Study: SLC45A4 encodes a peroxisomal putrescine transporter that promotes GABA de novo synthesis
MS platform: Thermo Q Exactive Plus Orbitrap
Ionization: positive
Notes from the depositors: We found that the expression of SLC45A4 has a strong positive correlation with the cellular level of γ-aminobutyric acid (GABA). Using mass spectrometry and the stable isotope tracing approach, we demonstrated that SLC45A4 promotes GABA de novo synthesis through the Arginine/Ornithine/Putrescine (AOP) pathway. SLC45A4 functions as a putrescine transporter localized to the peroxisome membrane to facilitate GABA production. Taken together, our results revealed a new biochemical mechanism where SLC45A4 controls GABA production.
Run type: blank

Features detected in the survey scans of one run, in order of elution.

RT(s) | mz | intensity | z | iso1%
552 | 183.011 | 3.6e4 | - | -
552 | 273.167 | 3.6e4 | - | -
552 | 465.001 | 5.2e4 | - | -
552 | 175.001 | 6.7e4 | - | -
552 | 227.076 | 5.6e4 | - | -
552 | 177.007 | 5.1e4 | - | -
552 | 195.032 | 3.5e4 | - | -
552 | 496.956 | 3.4e4 | - | -
553 | 207.028 | 7.7e4 | - | -
553 | 438.968 | 3.3e4 | - | -
554 | 126.022 | 1.2e5 | - | -
554 | 447.986 | 4.2e4 | - | -
555 | 348.038 | 5.5e4 | - | -
555 | 261.047 | 3.0e4 | - | -
555 | 219.017 | 6.1e4 | - | -
557 | 337.983 | 3.0e4 | - | -
559 | 389.015 | 4.7e4 | - | -
562 | 207.081 | 4.2e4 | - | -
564 | 88.051 | 3.3e4 | - | -
565 | 147.113 | 7.0e4 | - | -
569 | 202.997 | 3.5e4 | - | -
569 | 145.097 | 5.8e4 | - | -
570 | 194.102 | 3.1e4 | - | -
574 | 284.185 | 9.4e4 | - | -
574 | 274.959 | 4.4e4 | - | -
574 | 207.081 | 3.6e4 | - | -
574 | 416.373 | 2.9e4 | - | -
574 | 406.279 | 1.7e5 | - | -
574 | 244.023 | 5.9e4 | - | -
574 | 80.050 | 3.0e4 | - | -
575 | 257.932 | 1.7e5 | - | -
575 | 292.284 | 3.1e4 | - | -
576 | 407.283 | 3.8e4 | - | -
577 | 259.951 | 4.4e4 | - | -
577 | 260.001 | 5.5e4 | - | -
577 | 218.974 | 4.0e4 | - | -
578 | 388.211 | 5.9e4 | - | -
578 | 243.973 | 5.4e4 | - | -
581 | 164.920 | 3.6e4 | - | -
581 | 169.126 | 3.5e4 | - | -
582 | 218.138 | 2.9e4 | - | -
582 | 214.180 | 3.2e4 | - | -
584 | 183.102 | 3.1e4 | - | -
585 | 166.048 | 3.2e4 | - | -
587 | 257.099 | 3.4e4 | - | -
588 | 156.149 | 2.9e4 | - | -
589 | 158.117 | 5.2e4 | - | -
590 | 159.149 | 3.6e4 | - | -
590 | 408.308 | 2.9e4 | - | -
593 | 304.918 | 3.6e4 | - | -
593 | 184.889 | 3.1e4 | - | -
593 | 280.953 | 4.2e4 | - | -
594 | 263.942 | 3.4e4 | - | -
595 | 365.135 | 5.5e4 | - | -
596 | 282.932 | 7.0e4 | - | -
596 | 162.907 | 8.2e4 | - | -
597 | 279.919 | 6.3e4 | - | -
597 | 247.093 | 4.2e4 | - | -
597 | 320.896 | 3.9e4 | - | -
598 | 266.955 | 9.5e4 | 1 | 27
598 | 413.266 | 3.0e4 | - | -
599 | 144.077 | 2.9e4 | - | -
603 | 232.169 | 2.9e4 | - | -
604 | 338.341 | 7.7e4 | - | -
604 | 160.097 | 3.0e4 | - | -
605 | 156.077 | 3.9e4 | - | -
605 | 117.066 | 3.2e4 | - | -
605 | 141.091 | 3.0e4 | - | -
606 | 306.263 | 3.3e4 | - | -
607 | 436.342 | 3.3e4 | - | -
608 | 337.104 | 7.0e4 | - | -
609 | 209.153 | 3.6e4 | - | -
612 | 228.123 | 3.3e4 | - | -
613 | 184.097 | 3.0e4 | - | -
613 | 208.169 | 3.2e4 | - | -
614 | 229.198 | 3.9e4 | - | -
614 | 431.384 | 3.0e4 | - | -
615 | 157.049 | 3.2e4 | - | -
616 | 130.123 | 3.1e4 | - | -
617 | 233.078 | 6.4e4 | - | -
618 | 299.110 | 4.2e4 | - | -
624 | 281.933 | 3.0e4 | - | -
646 | 428.036 | 3.5e4 | - | -
646 | 224.979 | 3.2e4 | - | -
657 | 207.081 | 3.2e4 | - | -
659 | 149.128 | 5.8e4 | - | -
664 | 420.278 | 8.2e4 | - | -
672 | 286.248 | 5.4e4 | - | -
676 | 330.973 | 3.7e4 | - | -
684 | 373.175 | 5.8e4 | - | -
684 | 342.238 | 3.4e4 | - | -
684 | 401.206 | 1.4e5 | - | -
685 | 122.547 | 3.0e4 | - | -
689 | 402.210 | 3.8e4 | - | -
691 | 445.382 | 3.5e4 | - | -
694 | 346.951 | 5.8e4 | - | -
702 | 362.982 | 7.2e4 | - | -
704 | 428.953 | 3.3e4 | - | -
705 | 249.001 | 8.4e4 | - | -
706 | 352.968 | 3.1e4 | - | -
